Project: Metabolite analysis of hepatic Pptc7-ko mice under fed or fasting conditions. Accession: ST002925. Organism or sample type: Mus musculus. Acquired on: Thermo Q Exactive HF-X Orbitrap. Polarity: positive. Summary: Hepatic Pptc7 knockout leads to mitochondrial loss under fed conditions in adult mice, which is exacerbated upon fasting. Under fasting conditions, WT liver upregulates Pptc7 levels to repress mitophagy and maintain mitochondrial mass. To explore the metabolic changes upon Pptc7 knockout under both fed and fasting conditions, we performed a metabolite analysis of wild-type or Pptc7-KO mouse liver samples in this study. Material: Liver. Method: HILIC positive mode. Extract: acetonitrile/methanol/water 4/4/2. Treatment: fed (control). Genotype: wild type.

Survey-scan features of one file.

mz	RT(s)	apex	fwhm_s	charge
224.1005	526	3.0e5	6	-
154.0838	526	9.2e5	6	1
167.0484	527	1.9e6	65	-
190.1549	527	4.5e5	6	-
248.0048	527	2.9e5	34	-
271.9727	527	4.0e5	60	-
433.0044	527	4.0e5	34	-
249.0014	527	3.2e5	34	-
508.9906	527	3.1e5	32	-
288.0303	527	2.8e5	34	-
136.0618	528	5.7e5	7	-
176.1281	528	3.9e5	5	-
555.1974	530	2.7e5	4	-
85.0290	531	3.4e5	5	-
195.0628	531	2.8e5	5	-
282.1195	532	1.2e6	3	1
133.0318	532	9.8e5	7	-
194.0222	532	7.6e5	7	-
206.0274	532	6.9e5	35	-
102.0376	532	4.3e5	7	-
336.1390	532	4.1e5	5	1
189.9698	532	3.4e5	60	-
173.0811	532	3.1e5	5	-
270.1100	532	2.6e5	5	-
265.1770	533	3.8e5	15	-
206.0774	534	2.8e6	57	-
288.1803	535	2.8e5	5	-
539.2206	535	2.8e5	5	1
184.0028	535	2.8e5	63	-
329.0068	537	9.1e5	34	-
486.9961	537	2.8e5	32	-
278.9553	538	4.3e5	34	-
263.9849	538	3.4e5	34	1
360.9582	538	2.8e5	32	-
247.0038	538	2.1e6	35	-
103.0870	538	1.1e6	5	-
199.0389	538	4.9e5	37	-
207.0781	538	2.9e5	40	-
307.0623	538	2.6e5	35	-
185.0213	539	7.9e5	59	1
183.0614	539	3.8e5	37	-
411.0099	539	2.9e5	32	1
344.9843	541	2.3e6	33	-
225.0293	541	4.7e5	63	-
322.9899	541	2.9e5	33	-
178.0861	541	2.8e5	7	-
150.1124	542	3.2e6	5	1
166.0837	542	2.3e6	6	1
172.0943	542	1.3e6	5	1
202.1549	542	2.8e6	5	1
126.0915	543	2.8e6	4	1
241.0494	543	9.6e5	29	-
297.9909	543	8.2e5	28	1
323.0399	543	7.7e5	34	-
338.9674	543	6.5e5	32	-
124.0871	543	6.3e5	8	-
502.9735	543	4.3e5	32	-
208.0750	543	3.9e5	39	-
282.0133	543	3.8e5	36	-
162.0137	543	3.5e5	4	-
276.1804	544	1.4e6	4	1
304.0078	544	1.1e6	34	1
420.9703	544	9.4e5	26	1
339.0174	544	9.0e5	27	1
379.9939	544	8.5e5	31	1
426.9874	544	6.8e5	33	-
364.0163	544	6.7e5	34	1
263.0313	544	6.2e5	34	-
404.9929	544	5.8e5	33	-
225.2072	544	5.7e5	32	1
190.1549	544	4.1e5	5	-
117.1025	544	2.9e5	8	-
154.0837	544	4.2e5	6	-
128.9536	544	3.4e5	34	-
154.1338	544	3.1e5	39	-
139.0178	545	7.7e5	61	-
230.1246	545	3.0e5	4	-
188.1756	546	6.3e5	23	1
178.1437	546	3.4e6	4	1
148.0967	547	4.0e5	6	-
244.1113	547	3.7e5	4	-
265.1115	548	2.3e6	4	1
180.9783	548	1.2e6	38	-
122.0715	548	6.8e5	5	-
144.0478	548	2.8e5	4	-
188.1103	549	1.1e6	5	-
686.1366	549	3.0e5	5	2
177.1345	549	3.5e6	4	-
251.1963	549	8.1e5	4	-
279.0628	549	4.3e5	9	-
320.0390	549	3.6e5	5	-
162.0500	550	1.9e6	9	-
180.0866	550	5.9e5	32	-
440.0684	550	3.4e5	2	-
118.1537	551	8.9e5	4	-
382.1906	551	8.1e5	3	-
218.1498	551	6.7e5	7	-
211.0998	551	6.1e5	4	-
166.0547	551	5.6e5	42	-
276.0750	551	3.4e5	8	-
380.0600	551	1.1e6	8	-
456.0461	551	3.5e5	5	-
74.0971	552	2.0e6	17	-
294.2133	552	5.6e5	4	-
102.0554	552	5.5e5	38	-
213.1571	552	4.5e5	4	-
491.3049	552	3.1e6	3	1
415.1360	552	2.8e6	5	1
258.1441	552	2.1e6	5	-
317.1556	552	1.7e6	4	-
339.1499	552	1.3e6	4	-
282.0797	552	1.0e6	8	-
257.4145	552	9.0e5	2	-
532.2154	552	7.1e5	2	-
117.4347	552	6.5e5	3	-
304.0741	552	6.1e5	7	-
364.0825	552	5.7e5	6	-
475.1447	552	4.0e5	4	-
118.7439	552	3.9e5	5	-
73.0847	552	3.9e5	6	-
243.1009	552	3.7e5	6	-
263.0849	552	3.5e5	8	-
298.0572	553	3.4e6	8	1
200.0766	553	2.0e6	7	-
254.1384	553	1.7e6	4	-
450.2117	553	1.5e6	3	-
118.4011	553	1.5e6	5	-
374.2257	553	1.3e6	3	-
137.0597	553	4.5e5	5	-
236.1619	553	4.0e5	5	-
339.1379	553	3.9e5	5	-
256.8772	553	3.9e5	5	-
567.2911	553	3.9e5	2	-
183.0245	553	3.4e5	44	-
195.5991	553	2.5e6	5	-
222.0711	553	2.4e6	7	-
241.1032	553	1.5e6	7	-
141.0652	553	1.3e6	8	-
399.1587	553	1.3e6	5	-
279.1287	553	5.0e5	4	-
355.1146	553	2.7e5	4	-
117.7718	554	1.2e6	3	-
182.0980	554	5.4e5	8	-
159.1127	554	5.4e5	8	-
358.0654	554	4.7e5	6	-
157.5729	555	8.3e5	6	-
132.1383	555	6.4e5	9	-
222.1831	555	6.0e5	5	-
491.1220	555	4.0e5	6	-
140.0018	555	3.2e6	58	-
200.0229	555	1.0e6	48	-
374.0432	555	4.9e5	9	-
103.8467	555	3.7e5	6	-
260.0549	555	3.5e5	8	-
225.0719	556	4.3e5	50	-
208.0750	556	3.3e5	18	-
279.0386	558	1.4e6	11	-
206.0274	558	4.6e5	21	-
166.0546	558	4.4e5	11	-
105.1044	558	3.3e6	13	-
104.3679	558	1.1e6	7	-
103.8480	558	1.0e6	7	-
263.0611	558	7.8e5	14	-
138.0549	559	1.4e6	5	-
282.0133	559	4.1e5	14	-
103.5677	559	3.8e5	5	-
104.0377	560	3.0e6	7	-
104.0398	560	1.0e6	9	-
160.0369	560	7.0e5	4	-
104.0880	561	7.9e5	5	-
380.2556	561	4.2e5	4	-
184.0028	561	2.9e5	10	-
225.0293	561	4.3e5	27	-
780.5511	562	2.3e6	10	-
240.1205	562	2.0e6	6	1
782.5668	562	9.3e5	14	1
518.3217	562	7.4e5	3	-
804.5504	562	7.2e5	13	-
796.5239	562	6.9e5	3	-
320.0650	562	6.7e5	15	-
338.9674	562	4.5e5	14	-
808.5800	562	4.5e5	13	-
364.0162	562	4.1e5	16	-
502.9732	562	2.6e5	8	-
85.0290	563	4.6e5	6	-
135.1210	564	3.5e6	6	1
203.0525	564	6.8e5	8	-
828.5503	564	6.4e5	8	1
805.5545	564	3.5e5	6	-
165.0545	564	1.1e6	4	-
781.5546	564	1.1e6	6	-
123.0442	564	4.6e5	4	-
495.1573	564	3.6e5	4	-
136.0757	565	1.2e6	5	-
90.0919	565	6.8e5	27	-
226.0449	565	3.1e5	4	-
104.1641	565	2.9e5	5	-
104.0518	565	6.3e5	7	-
104.1627	565	4.0e5	8	-
262.9814	566	2.9e6	22	1
